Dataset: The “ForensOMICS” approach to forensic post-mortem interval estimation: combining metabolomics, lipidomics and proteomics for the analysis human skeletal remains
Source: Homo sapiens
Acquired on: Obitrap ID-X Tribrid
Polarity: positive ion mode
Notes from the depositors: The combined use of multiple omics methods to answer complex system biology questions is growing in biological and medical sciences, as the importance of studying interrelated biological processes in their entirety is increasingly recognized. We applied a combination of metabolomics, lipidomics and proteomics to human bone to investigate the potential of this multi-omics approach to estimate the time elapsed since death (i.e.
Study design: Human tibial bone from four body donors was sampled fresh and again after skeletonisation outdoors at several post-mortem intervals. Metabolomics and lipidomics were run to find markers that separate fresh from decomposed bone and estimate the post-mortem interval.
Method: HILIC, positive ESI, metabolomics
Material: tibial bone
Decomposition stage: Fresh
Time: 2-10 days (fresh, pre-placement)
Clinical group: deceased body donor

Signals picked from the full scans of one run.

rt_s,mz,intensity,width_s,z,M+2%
247,880.6114,1.0e5,3,-,-
247,841.5208,9.8e4,7,-,-
247,512.4143,9.4e4,4,-,-
247,371.2274,9.3e4,3,-,-
247,946.1497,8.6e4,4,-,-
247,549.3932,8.3e4,2,-,-
247,554.3925,7.7e4,7,-,-
247,640.4023,7.5e4,5,-,-
247,815.0761,7.3e4,7,-,-
247,646.9693,7.1e4,5,-,-
247,567.6946,7.0e4,10,-,-
247,492.8153,6.9e4,5,-,-
247,268.0895,6.2e4,2,-,-
247,436.3990,5.9e4,6,-,-
247,637.1126,5.8e4,7,-,-
247,112.0865,5.7e4,6,-,-
247,420.4046,5.4e4,5,-,-
247,885.5490,5.2e4,10,-,-
248,144.1127,5.5e4,5,-,-
248,469.8617,5.5e4,6,-,-
249,607.7623,6.8e4,6,-,-
249,597.0456,6.0e4,8,-,-
250,292.1265,2.5e5,7,-,-
250,567.0254,1.8e5,3,-,-
250,580.4278,1.5e5,11,-,-
250,549.0604,1.4e5,3,-,-
250,814.5740,1.4e5,16,-,-
250,173.4602,1.3e5,6,-,-
250,441.2448,1.3e5,6,-,-
250,621.8936,1.1e5,3,-,-
250,577.8668,1.1e5,2,-,-
250,423.2743,1.0e5,8,-,-
250,636.7783,1.0e5,2,-,-
250,328.1965,9.5e4,5,-,-
250,311.1703,9.0e4,4,-,-
250,424.2185,8.6e4,6,-,-
250,508.4559,8.4e4,64,-,-
250,666.4208,8.3e4,7,-,-
250,510.3542,7.7e4,6,-,-
250,776.4830,7.2e4,3,-,-
250,384.2238,7.1e4,5,-,-
250,732.4586,6.9e4,3,-,-
250,363.1654,6.6e4,6,-,-
250,464.4301,6.2e4,21,-,-
250,921.6887,5.7e4,17,-,-
250,588.2670,5.5e4,4,-,-
250,280.0958,5.2e4,12,-,-
250,116.0814,5.0e4,3,-,-
250,328.2320,5.0e4,10,-,-
250,346.1392,4.9e4,7,-,-
250,632.2932,4.9e4,5,-,-
251,640.5343,1.2e5,8,-,-
251,428.2494,7.5e4,4,-,-
251,113.1069,7.3e4,5,-,-
251,385.1480,5.8e4,5,-,-
251,133.0313,1.2e5,5,-,-
252,150.0579,7.1e4,4,-,-
252,666.1289,6.8e4,5,-,-
252,201.1228,3.1e5,5,1,-
253,322.1364,5.8e4,12,-,-
253,385.2078,5.5e4,6,-,-
253,467.2603,5.0e4,9,-,-
253,139.0473,1.0e5,5,-,-
253,275.1019,6.7e4,5,-,-
253,945.6492,5.3e4,6,-,-
253,888.1086,5.3e4,6,-,-
253,722.5078,5.1e4,9,-,-
254,669.3225,1.4e5,6,1,-
254,156.0763,1.1e5,5,-,-
254,582.0355,1.1e5,6,-,-
254,300.1545,1.1e5,14,-,-
254,158.1283,7.7e4,5,-,-
254,489.8149,5.9e4,5,-,-
254,356.1919,5.0e4,10,-,-
255,329.1811,5.6e4,8,-,-
255,721.5049,1.1e5,10,-,-
255,489.2424,5.7e4,8,-,-
256,124.0865,1.9e5,6,-,-
256,351.1634,8.3e4,8,-,-
256,312.1545,1.0e5,8,-,-
256,626.0615,5.2e4,21,-,-
258,177.0241,7.6e4,6,-,-
258,378.1745,7.4e4,5,-,-
258,158.0919,6.5e4,5,-,-
258,508.3748,2.8e5,7,1,-
258,756.5322,1.2e5,11,-,-
258,880.1109,1.2e5,14,-,-
258,597.7497,8.7e4,4,-,-
258,514.3886,8.4e4,5,-,-
258,114.1021,6.9e4,3,-,-
258,582.3695,5.8e4,6,-,-
259,173.4601,1.3e5,3,-,-
259,240.0948,9.1e4,5,-,-
259,252.0947,6.9e4,6,-,-
259,436.2161,6.6e4,3,-,-
259,519.3233,6.5e4,5,-,-
259,385.3784,5.0e4,8,-,-
260,518.3201,1.5e5,8,-,-
261,128.1066,2.0e5,5,-,-
261,137.0453,9.7e4,6,-,-
